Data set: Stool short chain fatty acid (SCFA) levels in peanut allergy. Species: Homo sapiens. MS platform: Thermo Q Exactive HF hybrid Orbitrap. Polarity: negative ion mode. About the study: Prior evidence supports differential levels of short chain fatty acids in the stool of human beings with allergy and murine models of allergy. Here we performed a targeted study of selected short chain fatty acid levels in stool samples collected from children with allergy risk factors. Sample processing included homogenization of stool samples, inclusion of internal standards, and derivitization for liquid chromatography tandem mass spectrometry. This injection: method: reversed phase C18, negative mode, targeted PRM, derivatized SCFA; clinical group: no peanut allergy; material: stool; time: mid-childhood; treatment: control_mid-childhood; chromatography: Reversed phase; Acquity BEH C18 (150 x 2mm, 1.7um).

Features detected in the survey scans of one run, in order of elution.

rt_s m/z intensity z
241 228.9939 2.7e4 -
241 164.0345 1.9e4 -
241 180.0408 1.8e4 -
241 236.1039 1.8e4 -
241 207.0506 1.4e4 -
241 247.0318 1.4e4 -
241 157.0862 1.3e4 -
241 196.0692 1.2e4 -
242 283.0859 2.2e4 -
242 190.9747 2.5e4 -
242 344.8667 2.5e4 -
242 326.8302 2.5e4 -
242 376.8517 2.1e4 -
242 349.8673 1.8e4 -
242 259.9161 1.3e4 -
242 191.9231 1.2e4 -
243 193.9261 2.7e4 -
243 408.8236 2.6e4 -
243 348.8123 2.6e4 -
243 426.8286 2.6e4 -
243 259.8560 2.6e4 -
243 213.8728 2.6e4 -
243 153.8677 2.5e4 -
243 325.8442 2.5e4 -
243 474.8343 2.5e4 -
243 224.8610 2.3e4 -
243 182.9208 2.3e4 -
243 262.8586 2.2e4 -
243 177.8441 2.1e4 -
243 288.8589 2.1e4 -
243 335.8620 2.1e4 -
243 397.8261 2.0e4 -
243 258.8567 2.0e4 -
243 266.8547 2.0e4 -
243 219.9497 2.0e4 -
243 208.8244 1.9e4 -
243 242.8746 1.9e4 -
243 295.8312 1.9e4 -
243 417.8549 1.9e4 -
243 319.8096 1.9e4 -
243 161.9127 1.8e4 -
243 233.8559 1.7e4 -
243 170.8325 1.7e4 -
243 373.8485 1.4e4 -
243 253.9036 1.4e4 -
243 159.8859 1.3e4 -
243 232.8585 1.1e4 -
243 334.8622 1.0e4 -
243 223.8478 1.0e4 -
243 254.8529 1.0e4 -
243 211.9141 2.6e4 -
243 320.8910 2.6e4 -
243 220.8488 2.4e4 -
243 388.8419 2.4e4 -
243 378.7787 2.3e4 -
243 365.8146 2.1e4 -
243 385.8337 2.0e4 -
243 200.8803 2.0e4 -
243 388.8007 2.0e4 -
243 455.7870 1.9e4 -
243 204.9365 1.8e4 -
243 357.8389 1.7e4 -
243 328.8307 1.7e4 -
243 453.8210 1.6e4 -
243 181.8988 1.5e4 -
243 279.8612 1.4e4 -
243 334.8423 1.4e4 -
243 286.8413 1.4e4 -
243 437.8141 1.4e4 -
243 169.9067 1.3e4 -
243 325.8681 1.2e4 -
243 267.9529 1.2e4 -
243 333.8948 1.2e4 -
243 255.8618 1.2e4 -
243 305.8757 1.1e4 -
244 357.8576 2.3e4 -
244 264.9094 2.3e4 -
244 312.8593 2.2e4 -
244 235.9088 1.6e4 -
244 195.9066 1.6e4 -
244 150.9335 1.5e4 -
244 153.9324 1.4e4 -
244 172.8295 1.3e4 -
244 172.9289 1.2e4 -
244 437.8303 1.2e4 -
244 233.9357 1.1e4 -
244 324.8464 1.1e4 -
244 308.8902 1.1e4 -
244 195.9241 2.3e4 -
244 200.8896 2.1e4 -
244 266.8823 1.9e4 -
244 268.8684 1.9e4 -
244 408.8478 1.8e4 -
244 410.8427 1.8e4 -
244 430.8628 1.6e4 -
244 312.8880 1.4e4 -
245 387.8341 2.7e4 -
245 379.8395 2.6e4 -
245 244.9003 2.2e4 -
245 392.8700 1.7e4 -
